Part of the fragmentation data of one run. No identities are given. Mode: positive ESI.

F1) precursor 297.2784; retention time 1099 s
54.918  597
56.997  697
66.973  117
68.982  446
71.053  289
73.062  273
80.957  448
82.999  450
85.067  224
91.081  281
93.009  123
95.099  407
97.071  475
98.985  86
107.110  125
109.114  186
111.064  225
121.024  164
123.083  107
125.017  102
133.056  299
135.057  204
171.000  126
183.179  144
187.125  97
197.138  119
209.105  145
213.050  127
224.999  287
227.082  1000
229.022  234
241.114  229
247.257  90
279.206  461
280.953  197
283.017  217

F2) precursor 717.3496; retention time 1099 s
111.061  45
119.126  1000
120.132  240
129.064  43
133.003  91
184.119  41
303.187  69
304.182  59
314.289  196
564.318  38
700.443  92

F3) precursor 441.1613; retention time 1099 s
56.937  188
67.026  62
69.071  84
71.064  100
81.086  67
85.088  71
95.129  187
99.030  1000
110.912  55
119.108  74
121.080  85
123.146  104
125.043  76
127.121  88
135.110  127
149.075  107
153.034  687
159.070  383
165.095  76
167.082  254
181.010  746
184.122  68
184.984  56
195.005  60
199.057  264
203.114  115
265.165  164
275.190  206
329.152  105
339.229  63
341.251  296
352.088  373
356.924  84
381.312  435
385.267  643
423.264  85

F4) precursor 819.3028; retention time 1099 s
70.990  80
81.089  500
83.057  814
85.053  84
92.974  81
95.094  801
107.104  89
109.110  882
111.087  399
121.042  123
123.150  492
125.085  244
135.110  134
139.032  88
141.048  111
149.133  190
151.104  184
163.060  290
165.164  155
179.118  190
181.093  94
184.107  168
189.122  95
199.047  94
207.168  87
235.297  377
245.188  310
253.099  160
263.213  935
280.306  716
281.231  646
299.256  1000
306.154  177
324.043  100
324.373  142
414.723  83

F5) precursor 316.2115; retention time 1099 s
54.953  75
56.921  345
58.023  98
69.880  51
71.087  121
81.005  169
83.078  107
85.017  139
95.094  115
98.989  53
102.117  463
109.138  87
111.053  71
114.988  63
121.115  114
122.125  94
123.158  279
139.171  254
140.058  248
147.149  53
148.971  91
149.945  108
158.991  134
160.082  88
174.040  53
176.112  372
184.906  62
197.083  57
202.985  254
204.055  314
216.154  1000
227.102  82
253.158  67
260.135  87
298.153  87
299.098  53

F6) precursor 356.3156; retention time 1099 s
56.952  211
69.037  53
70.998  117
71.939  101
72.969  219
73.995  254
81.046  68
83.093  90
85.050  72
90.043  245
91.008  264
92.026  111
95.064  147
97.056  95
100.062  1000
111.093  68
118.066  335
123.102  62
161.037  377
176.081  158
177.109  221
180.034  48
192.070  54
227.181  49
249.246  587
267.276  47
269.921  60
283.195  56
284.882  81
285.213  55
285.979  309
299.157  51
300.046  57
314.234  58
338.403  64
339.280  58

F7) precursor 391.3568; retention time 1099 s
57.014  108
71.010  130
81.023  42
95.077  54
109.034  38
148.963  1000
167.049  101

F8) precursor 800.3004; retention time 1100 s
69.083  86
85.079  206
90.955  53
94.968  141
97.045  83
111.035  137
119.150  1000
121.035  94
128.085  54
135.114  73
139.180  59
149.061  118
163.154  139
184.047  747
185.150  82
199.091  68
213.910  67
243.218  53
247.262  67
261.138  81
265.229  214
279.302  83
282.348  130
284.196  74
303.067  93
304.200  82
322.205  150
431.233  75
437.416  87
443.210  53
518.025  121
539.270  89
584.314  56
699.412  60
782.245  114
782.647  102

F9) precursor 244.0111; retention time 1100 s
54.950  218
68.952  469
72.948  51
81.078  78
83.084  247
84.120  120
85.055  68
94.132  44
95.017  79
99.938  71
101.043  80
102.086  103
109.006  124
111.049  217
112.005  60
113.878  61
115.031  1000
118.969  73
123.049  64
124.923  65
132.039  66
133.104  82
136.062  65
141.111  68
146.957  65
159.813  99
161.030  45
161.865  336
164.051  46
168.947  49
175.175  73
189.959  210
193.055  43
211.062  77
218.009  248
228.256  53

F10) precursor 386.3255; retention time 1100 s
57.034  223
72.971  289
80.999  128
85.008  147
91.003  213
93.008  131
95.045  381
109.118  229
121.102  145
123.113  151
149.028  264
151.077  203
165.094  304
167.036  288
175.110  158
177.037  245
195.186  160
221.010  276
223.092  226
225.016  523
225.743  153
226.081  234
226.969  1000
229.079  187
239.051  330
240.024  219
241.115  355
257.147  135
275.218  362
283.200  116
296.851  175
297.215  180
298.058  125
327.169  157
331.113  596
369.301  522

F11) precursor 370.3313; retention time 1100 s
56.941  280
69.022  80
71.073  78
73.062  112
80.951  109
85.050  135
85.983  345
88.091  189
95.056  72
106.135  83
111.127  106
123.098  179
132.071  210
143.045  84
149.039  550
149.960  396
165.038  73
166.964  684
167.962  448
202.088  152
216.083  68
225.034  70
227.182  108
282.048  170
284.020  85
298.939  170
299.320  255
300.080  1000
308.314  500
310.343  71
314.145  256
327.039  69
328.062  393
352.283  126
353.172  83
356.859  90

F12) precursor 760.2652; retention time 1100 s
69.049  49
81.113  91
83.076  132
95.112  185
97.075  65
109.099  154
123.099  77
137.141  42
184.035  30
221.258  98
239.284  56
264.234  47
282.253  1000

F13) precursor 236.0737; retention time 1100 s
55.966  108
56.968  387
57.984  143
58.891  44
77.028  113
95.033  394
102.121  69
104.118  122
105.033  110
123.079  42
133.116  55
134.993  71
141.097  609
159.109  37
179.084  124
180.162  373
193.940  34
208.082  46
218.099  54
218.948  1000

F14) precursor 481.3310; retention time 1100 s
56.937  54
81.064  15
83.030  13
95.075  15
97.086  11
102.122  19
109.104  22
123.154  19
134.993  14
149.076  32
239.112  14
249.075  15
253.043  34
257.123  35
267.154  13
293.203  11
295.159  110
309.203  92
313.097  31
337.231  56
351.164  128
355.143  17
365.095  54
367.374  16
369.317  46
379.325  33
393.478  12
407.352  72
411.279  28
421.282  341
423.323  14
425.285  131
435.444  37
453.391  38
463.303  35
481.334  1000

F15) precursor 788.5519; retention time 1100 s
81.050  41
88.100  116
95.062  45
97.043  44
109.097  34
111.051  129
119.025  34
183.078  36
184.035  301
185.028  36
201.083  260
273.188  39
292.289  37
310.374  82
313.297  1000
339.372  63
401.213  550
489.896  39
513.346  161
641.480  34

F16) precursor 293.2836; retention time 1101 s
57.003  340
58.924  70
66.991  67
69.009  138
71.031  192
79.061  63
81.011  186
82.997  155
85.084  128
95.052  193
97.114  149
101.042  680
107.027  53
109.146  184
111.109  101
121.108  103
123.111  1000
125.139  115
135.052  165
137.114  63
139.162  74
145.012  53
148.979  223
151.196  57
153.117  172
163.021  88
177.219  66
181.086  168
191.232  62
197.095  85
209.110  102
218.983  88
223.122  103
237.162  204
251.193  67
275.149  56

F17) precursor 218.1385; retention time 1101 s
54.900  188
55.974  97
58.908  45
69.995  55
72.998  63
83.076  201
84.022  154
86.045  49
87.989  49
89.025  49
89.979  62
95.051  100
99.855  70
101.054  177
102.055  107
110.963  476
112.064  475
114.135  47
128.923  136
130.119  197
135.980  73
142.034  46
147.045  74
147.883  49
154.942  180
156.000  894
158.062  65
160.014  118
164.988  49
173.057  81
174.031  663
183.080  55
189.954  68
199.996  53
203.087  78
218.142  1000

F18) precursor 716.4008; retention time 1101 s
81.020  38
95.120  47
110.976  68
119.130  1000
120.076  266
121.007  33
129.029  43
133.026  63
183.986  647
240.231  47
303.095  37
304.250  43
305.096  80
419.208  41
701.396  49

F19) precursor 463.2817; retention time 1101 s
73.021  45
73.981  22
91.009  58
95.076  28
97.094  22
149.055  44
166.978  44
177.018  25
193.043  23
223.018  27
226.122  23
342.077  70
351.214  36
357.157  20
359.095  143
359.967  369
389.187  64
403.466  25
407.256  38
419.342  656
427.287  31
430.089  146
445.375  100
446.301  23
463.288  1000

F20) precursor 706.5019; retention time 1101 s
86.076  36
140.147  43
184.042  1000
185.044  172
368.311  113
368.675  39
423.190  38

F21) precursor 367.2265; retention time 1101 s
57.012  215
58.986  39
67.013  20
69.072  33
71.024  28
80.977  43
83.083  41
84.907  16
105.062  16
109.041  52
111.047  22
117.063  17
121.139  31
123.118  61
135.154  27
147.040  20
149.156  18
159.127  30
161.133  20
197.053  482
202.077  36
205.175  19
213.090  27
226.010  24
227.271  21
236.985  69
255.135  99
282.957  32
283.318  29
293.141  109
307.089  21
311.202  229
323.013  16
339.240  46
349.257  356
367.231  1000

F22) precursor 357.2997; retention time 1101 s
54.992  283
60.983  269
67.008  290
69.051  673
70.976  242
72.988  491
75.083  142
81.005  438
83.075  630
90.056  133
91.116  379
95.089  536
97.024  1000
98.955  137
100.035  331
101.076  311
109.146  348
111.097  467
121.088  522
123.010  230
125.066  199
135.094  697
149.061  300
161.061  150
167.108  226
176.900  172
203.022  136
247.277  505
250.044  223
265.216  400
271.120  140
283.257  207
287.005  651
301.273  474
315.123  175
339.213  844

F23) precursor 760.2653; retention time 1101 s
68.992  60
81.067  112
83.093  188
84.053  49
95.047  210
96.084  69
97.131  79
109.091  160
110.143  70
111.144  32
123.122  75
124.112  39
137.151  39
184.052  36
221.196  73
222.261  78
239.292  53
240.255  50
265.221  44
282.173  573
283.258  1000

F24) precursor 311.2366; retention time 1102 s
56.987  265
66.942  44
68.985  127
71.046  111
73.058  241
81.077  117
85.068  74
90.986  235
93.080  43
95.116  149
97.055  131
109.065  84
111.071  89
121.051  44
123.057  82
125.133  61
135.107  60
147.155  45
149.062  77
153.092  53
163.011  42
173.121  57
187.121  74
199.099  75
201.009  49
209.065  48
213.153  58
215.148  75
221.107  847
222.977  41
225.019  429
227.051  78
239.087  1000
255.010  128
283.071  44
293.169  175

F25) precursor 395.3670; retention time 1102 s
57.045  37
69.055  66
81.060  31
83.079  47
95.082  61
109.098  93
111.145  34
123.063  70
135.105  42
137.112  60
149.151  36
175.169  30
189.160  35
283.151  120
339.263  1000
377.332  38

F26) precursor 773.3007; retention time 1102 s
68.914  73
71.010  125
73.042  49
81.112  202
83.000  201
85.022  119
95.053  219
97.084  65
109.111  269
119.119  124
123.058  179
133.016  69
137.077  71
149.029  74
165.084  48
166.897  54
184.077  508
185.060  133
221.020  128
225.023  225
226.057  48
238.222  105
239.212  540
295.166  116
299.059  95
300.322  1000
309.339  53
370.056  51
419.093  49
482.334  53
507.878  79
511.502  47
517.933  309
518.291  121
540.009  47
756.324  627

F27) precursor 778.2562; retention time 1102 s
88.121  170
95.027  188
96.961  124
109.148  72
123.146  148
142.048  418
184.148  567
239.224  109
254.246  80
282.324  697
283.290  866
300.156  75
355.193  70
358.172  76
359.076  166
386.676  142
402.737  105
415.069  73
427.815  149
428.714  118
468.790  78
469.772  111
470.364  72
470.828  225
485.701  82
486.421  75
512.821  456
516.808  136
544.913  114
578.431  73
580.754  189
595.399  130
608.128  227
718.381  1000
760.023  78
760.400  227

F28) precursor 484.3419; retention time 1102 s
56.987  36
59.925  32
71.071  44
81.092  57
85.067  85
88.001  53
89.034  32
95.023  54
97.075  42
101.076  47
102.117  1000
123.109  100
125.095  38
133.049  64
169.970  53
184.073  40
187.062  134
189.059  32
201.993  89
215.017  116
243.149  38
255.066  33
271.159  164
284.990  70
326.207  32
326.881  41
327.193  57
355.157  41
385.341  47
411.337  43
412.745  41
413.402  39
420.407  34
428.311  40
431.406  39
466.381  34

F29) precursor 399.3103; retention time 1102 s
54.902  71
56.975  89
71.050  376
83.055  460
85.106  127
95.115  147
97.130  130
98.927  80
101.089  489
109.064  209
111.074  157
117.013  111
119.062  115
121.100  129
123.118  160
124.923  67
129.039  519
131.060  87
135.103  84
143.039  174
146.961  357
157.029  236
174.994  398
177.165  76
189.065  71
191.124  83
199.143  1000
213.061  262
243.197  72
265.211  92
287.122  80
299.183  324
339.282  211
343.089  118
353.250  119
381.329  181

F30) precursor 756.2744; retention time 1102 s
68.958  255
70.994  343
79.046  43
81.046  642
83.018  420
84.950  458
95.039  1000
97.089  328
109.127  744
111.064  92
119.112  76
123.116  409
123.844  53
125.038  63
137.112  150
184.060  568
186.016  60
217.116  73
221.004  76
223.095  128
238.273  275
239.189  728
252.141  53
256.260  153
282.292  66
299.823  54
300.265  919
300.744  47
395.472  48
397.765  42
489.811  56
518.072  416
571.526  241
636.143  49
712.250  40
738.322  121

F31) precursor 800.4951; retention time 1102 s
79.001  30
80.978  79
82.999  40
84.998  116
95.006  81
102.134  1000
109.074  68
119.107  428
121.005  41
123.009  57
133.087  68
134.970  49
147.077  38
153.969  36
155.139  38
168.921  40
184.103  315
191.023  36
195.209  32
199.073  42
243.280  32
262.942  37
278.227  51
279.263  44
294.251  155
304.264  114
322.330  273
328.341  31
421.038  31
546.326  34
563.254  58
617.676  67
659.718  45
782.212  45

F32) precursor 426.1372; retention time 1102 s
56.941  592
71.062  221
81.064  238
82.954  139
85.023  360
95.080  167
97.017  223
101.041  278
111.037  141
123.040  147
130.096  395
135.095  111
154.952  129
166.157  219
170.062  130
171.159  118
184.081  873
188.061  872
203.037  132
229.072  1000
240.159  139
271.003  541
271.337  209
285.175  147
286.285  143
313.288  218
314.257  398
325.992  170
331.875  116
342.172  249
355.860  427
369.298  253
370.272  769
390.456  135
391.330  157
408.238  216

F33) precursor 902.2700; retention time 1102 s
123.120  49
184.131  83
221.998  32
263.219  53
280.275  1000
284.180  34
306.124  187
512.409  32
813.154  32
884.208  60

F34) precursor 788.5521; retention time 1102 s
69.933  43
81.114  52
83.108  113
88.110  168
102.054  70
110.144  41
111.101  45
137.036  46
159.127  41
165.047  47
184.066  1000
185.134  131
185.885  51
201.106  109
201.962  86
213.227  69
248.259  50
250.744  52
273.221  51
277.078  44
310.386  52
311.265  69
313.093  143
314.101  150
339.287  66
399.036  42
401.094  156
401.435  112
402.278  133
416.068  44
490.369  52
511.286  75
544.324  50
567.489  55
665.216  39
667.914  49

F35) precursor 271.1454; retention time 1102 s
54.956  38
56.982  461
68.988  53
70.990  46
81.050  54
83.088  48
91.085  34
95.111  125
97.113  42
121.121  51
123.128  36
131.121  38
142.093  41
145.084  61
147.127  106
149.093  38
155.042  31
159.065  1000
173.101  55
175.220  37
187.148  112
189.108  37
197.039  40
201.199  125
215.084  260
229.197  76
253.156  39

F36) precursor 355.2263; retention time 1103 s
56.948  241
66.966  31
69.032  63
71.021  80
72.964  604
81.022  98
85.003  69
91.057  634
95.091  151
97.120  97
99.076  33
109.071  70
111.089  61
121.118  32
123.085  154
133.096  40
143.054  33
149.134  42
151.124  37
161.012  41
165.123  45
179.106  45
233.073  36
249.114  91
267.135  64
268.900  102
269.213  52
277.122  55
284.327  40
284.979  1000
287.037  48
295.249  34
299.209  113
309.274  32
313.341  84
337.287  110

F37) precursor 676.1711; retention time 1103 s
67.057  214
69.093  79
95.061  769
100.005  76
137.101  276
138.062  61
180.050  437
183.968  448
198.048  1000
216.114  212
294.278  243
313.241  61
354.836  60
355.421  82
355.874  73
356.680  82
383.730  531
398.899  118
403.208  61
419.939  107
424.923  95
425.758  343
426.235  168
440.973  59
441.384  68
467.788  537
471.481  82
482.451  67
482.974  219
483.797  66
509.867  418
524.765  379
551.948  570
552.445  68
552.939  71
584.013  199

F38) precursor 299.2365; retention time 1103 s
54.974  603
56.958  919
67.013  231
69.002  640
81.113  427
83.113  566
85.078  473
95.101  731
97.067  420
107.127  173
109.096  323
121.111  163
133.138  234
141.093  151
142.974  210
145.087  310
147.036  175
148.948  171
157.063  198
159.109  210
161.066  261
172.957  155
175.104  228
183.127  144
185.193  149
187.005  268
188.970  144
197.073  146
211.178  260
215.171  206
225.123  194
228.949  143
243.051  216
253.126  303
281.105  1000
283.042  366

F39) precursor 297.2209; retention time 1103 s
54.956  339
57.030  638
66.905  126
69.027  480
71.053  296
73.080  301
81.034  392
83.064  445
84.968  248
91.021  209
92.976  188
95.107  312
97.049  347
106.952  104
109.070  196
111.101  247
121.135  194
123.071  117
125.084  129
133.080  263
135.120  252
137.146  115
149.122  188
171.026  100
173.027  113
183.147  141
199.074  143
225.012  356
225.995  165
227.011  1000
237.106  121
241.085  177
255.302  132
279.195  426
280.939  115
283.124  310

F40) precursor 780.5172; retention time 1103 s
85.983  41
183.977  1000
302.284  134
597.436  93
721.253  40

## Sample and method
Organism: Homo sapiens
Mass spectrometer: Orbitrap Eclipse
Material: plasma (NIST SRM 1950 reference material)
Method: MS/MS in quadrupole linear ion trap
Study: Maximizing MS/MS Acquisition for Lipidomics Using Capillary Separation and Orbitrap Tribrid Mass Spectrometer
